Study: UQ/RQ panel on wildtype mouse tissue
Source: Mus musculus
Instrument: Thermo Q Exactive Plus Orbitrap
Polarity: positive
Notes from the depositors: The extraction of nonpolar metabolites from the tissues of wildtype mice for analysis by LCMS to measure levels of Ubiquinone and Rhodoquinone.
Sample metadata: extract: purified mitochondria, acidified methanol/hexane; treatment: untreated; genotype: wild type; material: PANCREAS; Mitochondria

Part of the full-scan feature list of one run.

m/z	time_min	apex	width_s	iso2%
880.510	2.12	4.8e4	1	-
932.497	2.12	2.6e4	2	-
797.578	2.12	2.9e4	1	-
762.886	2.12	2.4e4	1	-
880.484	2.13	5.3e4	2	-
928.581	2.13	5.1e4	11	-
828.536	2.13	3.9e4	2	-
788.856	2.13	4.5e4	7	-
656.539	2.13	3.4e4	2	-
773.634	2.13	3.1e4	1	-
861.498	2.14	3.7e4	2	-
892.482	2.14	3.1e4	2	-
896.481	2.14	2.6e4	3	-
912.568	2.15	3.9e4	2	-
890.617	2.15	3.5e4	1	-
879.578	2.15	2.5e4	1	-
862.529	2.15	7.1e4	11	-
846.554	2.16	2.8e4	2	-
927.522	2.16	2.5e4	4	-
880.484	2.16	6.5e4	1	-
656.551	2.16	2.7e4	1	-
834.239	2.16	2.6e4	8	-
894.454	2.16	3.1e4	1	-
893.472	2.16	2.6e4	3	-
804.555	2.16	5.3e4	1	-
692.509	2.16	2.6e4	3	-
866.655	2.17	2.7e4	2	-
691.499	2.17	2.5e4	3	-
918.542	2.17	3.7e4	5	-
886.539	2.17	4.0e4	3	-
890.592	2.17	3.3e4	3	-
801.555	2.17	3.2e4	2	-
882.510	2.17	2.9e4	2	-
886.753	2.17	2.8e4	9	-
932.511	2.17	2.6e4	3	-
846.543	2.17	2.7e4	1	-
946.578	2.18	4.3e4	1	-
879.581	2.18	3.9e4	1	-
875.734	2.18	5.7e4	10	-
864.640	2.18	4.9e4	6	-
817.669	2.18	7.0e4	8	-
734.298	2.18	3.3e4	2	-
920.550	2.18	2.5e4	7	-
762.223	2.18	2.5e4	1	-
600.504	2.18	5.2e4	2	-
861.615	2.18	5.1e4	1	-
751.545	2.19	4.5e4	14	-
743.564	2.19	4.9e4	4	-
789.314	2.19	3.4e4	3	-
946.561	2.19	3.2e4	1	-
880.510	2.19	5.9e4	2	-
846.557	2.19	3.7e4	3	-
601.512	2.19	3.1e4	26	-
773.509	2.19	6.3e4	2	-
626.478	2.19	6.1e4	1	-
931.513	2.19	4.5e4	12	-
820.604	2.19	4.3e4	4	-
854.571	2.19	3.9e4	8	-
631.557	2.19	2.7e4	34	-
865.661	2.19	2.6e4	2	-
624.485	2.19	2.4e4	1	-
810.911	2.19	4.8e4	4	-
789.920	2.19	4.5e4	11	-
844.526	2.19	4.4e4	5	-
892.480	2.19	4.3e4	1	-
873.570	2.19	4.3e4	8	-
952.772	2.19	3.5e4	9	-
620.436	2.19	3.2e4	29	-
621.457	2.19	2.7e4	4	-
755.557	2.19	2.5e4	4	-
830.567	2.20	6.4e4	6	-
880.484	2.20	6.3e4	1	-
760.873	2.20	6.0e4	7	-
851.557	2.20	4.4e4	7	-
725.523	2.20	4.4e4	4	-
870.548	2.20	2.8e4	4	-
740.550	2.20	7.7e4	4	-
852.561	2.20	6.4e4	5	-
896.706	2.20	6.3e4	4	-
614.398	2.20	5.4e4	3	-
848.554	2.20	4.2e4	5	-
810.849	2.20	3.5e4	2	-
976.771	2.20	3.3e4	3	-
605.454	2.20	2.9e4	4	-
866.669	2.20	2.8e4	3	-
901.559	2.20	2.6e4	10	-
898.725	2.20	3.5e4	6	-
723.498	2.20	2.4e4	3	-
732.577	2.20	8.1e4	21	-
949.741	2.20	5.2e4	4	-
864.540	2.20	2.9e4	1	-
883.514	2.20	2.5e4	1	-
788.918	2.20	8.3e4	11	-
788.856	2.20	7.5e4	7	-
704.554	2.20	4.4e4	15	-
868.550	2.20	4.1e4	4	-
831.563	2.20	3.9e4	7	-
734.778	2.20	3.5e4	21	-
884.747	2.20	3.1e4	8	-
646.481	2.20	2.6e4	3	-
